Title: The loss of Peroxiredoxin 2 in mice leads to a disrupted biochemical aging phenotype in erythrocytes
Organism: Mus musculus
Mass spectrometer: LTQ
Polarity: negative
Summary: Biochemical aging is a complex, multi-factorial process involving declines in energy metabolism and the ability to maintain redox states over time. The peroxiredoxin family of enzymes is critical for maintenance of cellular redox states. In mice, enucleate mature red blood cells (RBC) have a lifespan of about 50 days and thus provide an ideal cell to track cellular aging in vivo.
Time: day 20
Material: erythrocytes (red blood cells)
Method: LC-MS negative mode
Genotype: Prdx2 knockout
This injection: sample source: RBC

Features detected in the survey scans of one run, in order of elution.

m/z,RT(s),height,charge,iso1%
467.0,271,1.2e3,-,-
455.9,271,1.1e3,-,-
434.9,271,1.1e3,-,-
596.7,271,1.0e3,-,-
414.3,271,9.8e2,-,-
389.2,271,9.8e2,-,-
377.9,271,9.7e2,-,-
272.9,272,2.4e3,-,-
313.2,272,2.1e3,-,-
250.2,272,1.5e3,-,-
484.2,272,1.3e3,-,-
461.2,272,1.1e3,-,-
336.9,272,1.1e3,-,-
514.5,272,1.0e3,-,-
391.7,272,1.0e3,-,-
462.5,272,1.6e3,-,-
661.9,272,1.1e3,-,-
442.7,272,1.1e3,-,-
656.3,272,1.0e3,-,-
565.8,272,9.9e2,-,-
585.3,272,9.6e2,-,-
457.1,273,7.3e3,1,39
502.4,273,2.0e3,-,-
608.0,273,1.4e3,1,37
432.6,273,1.3e3,-,-
351.0,273,1.2e3,-,-
705.2,273,1.0e3,-,-
396.6,273,2.0e3,-,-
546.2,273,1.8e3,-,-
448.5,273,1.4e3,-,-
210.1,273,1.3e3,-,-
224.3,273,1.3e3,-,-
435.7,273,1.1e3,-,-
425.4,273,1.0e3,-,-
344.0,273,1.0e3,-,-
544.3,273,9.8e2,-,-
578.0,273,2.9e3,1,42
436.7,273,2.1e3,-,-
547.3,273,1.5e3,-,-
384.8,273,1.4e3,-,-
343.1,273,1.3e3,-,-
475.3,273,1.3e3,-,-
623.7,273,1.3e3,-,-
522.4,273,1.3e3,-,-
367.8,273,9.9e2,-,-
340.7,274,1.5e3,-,-
527.6,274,1.5e3,-,-
431.6,274,1.3e3,-,-
568.6,274,1.1e3,-,-
321.6,274,1.1e3,-,-
514.5,274,1.1e3,-,-
539.7,274,1.0e3,-,-
393.7,274,1.0e3,-,-
350.6,274,1.6e3,-,-
577.3,274,1.4e3,-,-
469.6,274,1.2e3,-,-
376.5,274,1.1e3,-,-
670.2,274,1.1e3,-,-
523.7,274,1.0e3,-,-
403.1,274,1.0e3,-,-
174.3,275,9.2e3,-,-
333.5,275,2.3e3,-,-
285.2,275,2.2e3,-,-
387.8,275,2.2e3,-,-
140.2,275,1.5e3,-,-
564.2,275,1.2e3,-,-
408.9,275,1.1e3,-,-
490.4,275,9.9e2,-,-
228.3,275,4.3e3,-,-
441.2,275,1.5e3,-,-
492.1,275,1.1e3,-,-
646.6,275,1.1e3,-,-
410.2,275,1.0e3,-,-
476.5,276,1.8e3,1,50
407.9,276,1.5e3,-,-
300.3,276,1.4e3,-,-
452.0,276,9.9e2,-,-
239.1,276,4.1e3,-,-
415.9,276,1.6e3,-,-
469.3,276,1.3e3,-,-
258.7,276,1.3e3,-,-
488.2,276,1.2e3,-,-
522.8,276,1.0e3,-,-
438.0,276,1.0e3,-,-
593.2,276,1.0e3,-,-
372.0,276,9.8e2,-,-
560.5,276,9.6e2,-,-
311.3,277,4.0e3,-,-
392.5,277,2.2e3,-,-
309.1,277,1.9e3,-,-
417.1,277,1.7e3,-,-
321.4,277,1.6e3,-,-
434.3,277,1.5e3,-,-
507.0,277,1.4e3,-,-
345.5,277,1.3e3,-,-
673.1,277,1.3e3,1,62
362.8,277,1.3e3,-,-
501.2,277,1.2e3,-,-
348.6,277,1.2e3,-,-
591.4,277,1.2e3,-,-
584.9,277,1.2e3,-,-
455.8,277,1.0e3,-,-
427.6,277,1.0e3,-,-
468.6,277,9.8e2,-,-
370.5,277,2.5e3,-,-
272.7,277,2.1e3,-,-
266.2,277,1.7e3,-,-
304.6,277,1.3e3,-,-
341.1,277,1.2e3,-,-
268.6,277,1.2e3,-,-
432.3,277,1.1e3,-,-
471.8,277,1.1e3,-,-
403.0,277,1.1e3,-,-
382.6,277,1.0e3,-,-
389.8,277,1.0e3,-,-
561.8,277,1.0e3,-,-
358.8,277,9.7e2,-,-
243.0,278,5.0e3,-,-
212.2,278,4.8e3,-,-
262.2,278,3.2e3,-,-
264.3,278,2.5e3,-,-
396.6,278,1.6e3,-,-
540.3,278,1.5e3,-,-
590.5,278,1.5e3,-,-
409.7,278,1.5e3,-,-
308.5,278,1.5e3,-,-
446.6,278,1.3e3,-,-
519.8,278,1.1e3,-,-
558.6,278,1.0e3,-,-
372.8,278,1.8e3,-,-
314.4,278,1.5e3,-,-
292.2,278,1.4e3,-,-
396.1,278,1.4e3,-,-
441.6,278,1.0e3,-,-
542.4,278,9.7e2,-,-
456.2,278,1.5e3,-,-
485.1,278,1.4e3,-,-
344.4,278,1.3e3,-,-
454.7,278,1.1e3,-,-
500.7,278,1.0e3,-,-
252.0,278,1.0e3,-,-
274.2,278,9.9e2,-,-
329.4,279,2.8e3,-,-
327.6,279,1.9e3,-,-
192.3,279,1.6e3,-,-
443.8,279,1.1e3,-,-
589.0,279,1.1e3,-,-
524.5,279,1.9e3,-,-
246.1,279,1.8e3,-,-
587.6,279,1.7e3,-,-
858.9,279,1.7e3,1,50
461.6,279,1.6e3,-,-
534.7,279,1.6e3,-,-
378.3,279,1.4e3,-,-
238.2,279,1.4e3,-,-
473.0,279,1.3e3,-,-
586.4,279,1.3e3,-,-
447.4,279,1.1e3,-,-
450.7,279,9.5e2,-,-
376.9,280,7.4e3,-,-
398.6,280,2.4e3,-,-
338.5,280,1.6e3,-,-
566.6,280,1.3e3,1,55
672.1,280,1.2e3,-,-
543.5,280,1.2e3,-,-
569.8,280,1.0e3,-,-
609.1,280,1.0e3,-,-
234.2,280,1.0e3,-,-
266.4,280,6.2e3,-,-
252.5,280,1.7e3,-,-
363.4,280,1.6e3,-,-
390.8,280,1.4e3,-,-
339.1,280,1.3e3,-,-
504.6,280,1.2e3,-,-
429.9,280,1.2e3,-,-
357.3,280,1.1e3,-,-
420.9,280,1.1e3,-,-
394.4,280,1.1e3,-,-
583.5,280,1.1e3,-,-
608.3,280,1.1e3,-,-
343.7,280,9.9e2,-,-
492.8,280,9.9e2,-,-
536.2,280,9.5e2,-,-
482.6,281,1.4e3,-,-
467.8,281,1.3e3,-,-
483.7,281,1.2e3,-,-
307.2,281,1.1e3,-,-
503.4,281,1.0e3,-,-
518.1,281,9.8e2,-,-
356.1,281,2.2e3,-,-
409.5,281,1.7e3,-,-
354.3,281,1.4e3,-,-
474.9,281,1.3e3,-,-
489.6,281,1.2e3,-,-
379.1,281,1.1e3,-,-
584.4,281,9.9e2,-,-
520.9,281,9.9e2,-,-
288.9,282,4.8e3,1,28
328.5,282,2.3e3,-,-
564.6,282,1.5e3,-,-
340.2,282,1.4e3,-,-
670.6,282,1.3e3,-,-
406.8,282,1.2e3,-,-
388.7,282,9.7e2,-,-
312.5,282,4.7e3,-,-
326.5,282,2.3e3,-,-
376.1,282,1.5e3,-,-
462.6,282,1.5e3,1,48
237.1,282,1.4e3,-,-
441.4,282,1.4e3,-,-
498.6,282,1.4e3,-,-
428.8,282,1.4e3,-,-
377.3,282,1.2e3,-,-
425.5,282,1.2e3,-,-
408.4,282,1.0e3,-,-
609.7,282,1.0e3,-,-
451.4,282,1.0e3,-,-
600.0,282,9.9e2,-,-
444.7,282,9.5e2,-,-
372.9,282,1.8e3,-,-
524.9,282,1.7e3,-,-
235.1,282,1.5e3,-,-
303.5,282,1.5e3,-,-
433.2,282,1.2e3,-,-
623.9,282,1.1e3,1,50
598.9,282,1.1e3,-,-
524.0,283,5.3e3,1,29
375.0,283,2.2e3,-,-
468.2,283,1.3e3,-,-
398.1,283,1.1e3,-,-
439.1,283,1.1e3,-,-
518.8,283,9.5e2,-,-
418.4,283,5.1e3,1,17
504.3,283,3.6e3,-,-
456.8,283,1.4e3,-,-
477.1,283,1.4e3,-,-
567.9,283,1.2e3,-,-
555.2,283,1.0e3,-,-
479.4,283,9.5e2,-,-
456.5,284,2.0e3,-,-
366.2,284,1.5e3,-,-
348.6,284,1.4e3,-,-
593.0,284,1.7e3,-,-
612.8,284,1.5e3,-,-
288.4,284,1.4e3,-,-
434.6,284,1.4e3,-,-
478.4,284,1.2e3,-,-
511.2,284,1.1e3,-,-
286.8,285,3.3e3,-,-
271.3,285,2.5e3,-,-
365.5,285,1.5e3,-,-
435.7,285,1.3e3,-,-
367.3,285,1.2e3,-,-
272.2,285,1.1e3,-,-
353.4,285,1.1e3,-,-
357.9,285,1.1e3,-,-
491.6,285,1.0e3,-,-
475.7,285,9.9e2,-,-
454.4,285,1.7e3,-,-
790.8,285,1.3e3,-,-
389.8,285,1.1e3,-,-
543.0,285,1.1e3,-,-
591.9,286,2.4e3,1,56
542.1,286,1.9e3,1,31
395.5,286,1.8e3,-,-
484.5,286,1.8e3,-,-
348.3,286,1.5e3,-,-
378.7,286,1.4e3,-,-
479.0,286,1.3e3,-,-
490.5,286,1.2e3,-,-
677.4,286,1.1e3,-,-
342.2,286,1.0e3,-,-
553.9,286,9.6e2,-,-
350.5,286,2.1e3,-,-
387.5,286,1.8e3,-,-
533.3,286,1.4e3,-,-
402.9,286,1.4e3,-,-
471.5,286,1.3e3,-,-
577.1,286,1.2e3,-,-
540.8,286,1.2e3,-,-
428.0,286,1.1e3,-,-
434.1,286,1.1e3,-,-
258.6,286,9.9e2,-,-
266.4,287,4.4e3,-,-
357.4,287,1.2e3,-,-
450.8,287,1.2e3,-,-
352.9,287,1.2e3,-,-
393.4,287,1.0e3,-,-
583.6,287,1.0e3,-,-
367.9,287,1.3e3,-,-
373.4,287,1.1e3,-,-
291.1,287,1.1e3,-,-
541.6,287,1.1e3,-,-
482.9,287,1.0e3,-,-
532.3,287,9.8e2,-,-
426.6,287,9.6e2,-,-
242.7,287,6.8e3,-,-
501.5,287,1.8e3,-,-
252.1,287,1.8e3,-,-
429.5,287,1.7e3,-,-
310.2,287,1.7e3,-,-
664.2,287,1.6e3,-,-
350.8,287,1.5e3,-,-
498.1,287,1.3e3,-,-
518.5,287,1.1e3,-,-
344.7,287,1.0e3,-,-
521.4,287,9.8e2,-,-
595.0,287,9.5e2,-,-
370.7,288,2.3e3,-,-
502.5,288,2.2e3,-,-
296.3,288,1.6e3,-,-
608.5,288,1.2e3,-,-
401.9,288,1.1e3,-,-
392.0,288,1.1e3,-,-
499.8,288,9.8e2,-,-
460.6,288,1.9e3,-,-
387.8,288,1.5e3,-,-
417.2,288,1.5e3,-,-
482.1,288,1.0e3,-,-
338.9,288,1.0e3,-,-
424.2,289,3.5e3,-,-
436.8,289,2.0e3,-,-
397.6,289,1.3e3,-,-
606.7,289,1.2e3,-,-
493.5,289,1.2e3,-,-
380.8,289,2.3e3,-,-
442.5,289,2.0e3,-,-
308.9,289,1.7e3,-,-
323.0,289,1.5e3,-,-
416.1,289,1.5e3,-,-
477.9,289,1.4e3,-,-
386.9,289,1.3e3,-,-
480.3,289,1.2e3,-,-
412.7,289,9.7e2,-,-
451.8,289,9.5e2,-,-
379.9,290,5.5e3,-,-
382.0,290,3.5e3,1,35
441.5,290,3.1e3,-,-
192.1,290,2.7e3,-,-
442.8,290,2.1e3,-,-
443.5,290,2.1e3,-,-
274.2,290,1.5e3,-,-
707.2,290,1.0e3,-,-
381.2,290,3.0e3,-,-
450.2,290,1.9e3,-,-
379.4,290,1.5e3,-,-
540.3,290,1.3e3,-,-
459.1,290,1.3e3,-,-
384.9,290,1.3e3,-,-
481.6,290,1.2e3,-,-
617.8,290,1.1e3,-,-
466.6,290,1.1e3,-,-
268.5,291,2.8e3,-,-
188.1,291,2.2e3,-,-
372.8,291,1.8e3,-,-
334.6,291,6.0e3,-,-
298.5,291,3.4e3,-,-
407.8,291,2.2e3,-,-
429.6,291,1.5e3,-,-
490.7,291,1.3e3,-,-
358.9,291,1.1e3,-,-
394.6,291,1.1e3,-,-
469.3,291,1.1e3,-,-
622.8,291,9.9e2,-,-
266.5,292,6.9e3,-,-
265.2,292,3.0e3,-,-
365.1,292,2.0e3,-,-
373.9,292,1.4e3,-,-
376.7,292,1.4e3,-,-
388.8,292,1.4e3,-,-
580.5,292,1.1e3,-,-
670.0,292,1.0e3,-,-
706.2,292,1.0e3,-,-
394.1,292,1.0e3,-,-
708.1,292,9.7e2,-,-
438.6,292,9.7e2,-,-
238.1,292,4.0e3,-,-
228.2,292,3.3e3,-,-
370.3,292,2.0e3,-,-
476.4,292,1.8e3,-,-
398.6,292,1.8e3,-,-
263.2,292,1.4e3,-,-
309.3,292,1.2e3,-,-
457.4,292,1.2e3,-,-
472.6,292,1.1e3,-,-
446.6,292,1.1e3,-,-
694.0,292,1.1e3,-,-
420.4,292,9.8e2,-,-
345.5,292,1.2e4,1,23
344.5,292,8.4e3,-,-
343.5,292,6.6e3,-,-
342.5,292,5.0e3,-,-
341.4,292,3.0e3,-,-
242.2,292,2.2e3,-,-
273.0,292,2.1e3,-,-
337.3,292,2.0e3,-,-
286.3,292,1.6e3,-,-
425.5,292,1.4e3,-,-
572.1,293,2.2e3,1,43
280.3,293,2.2e3,-,-
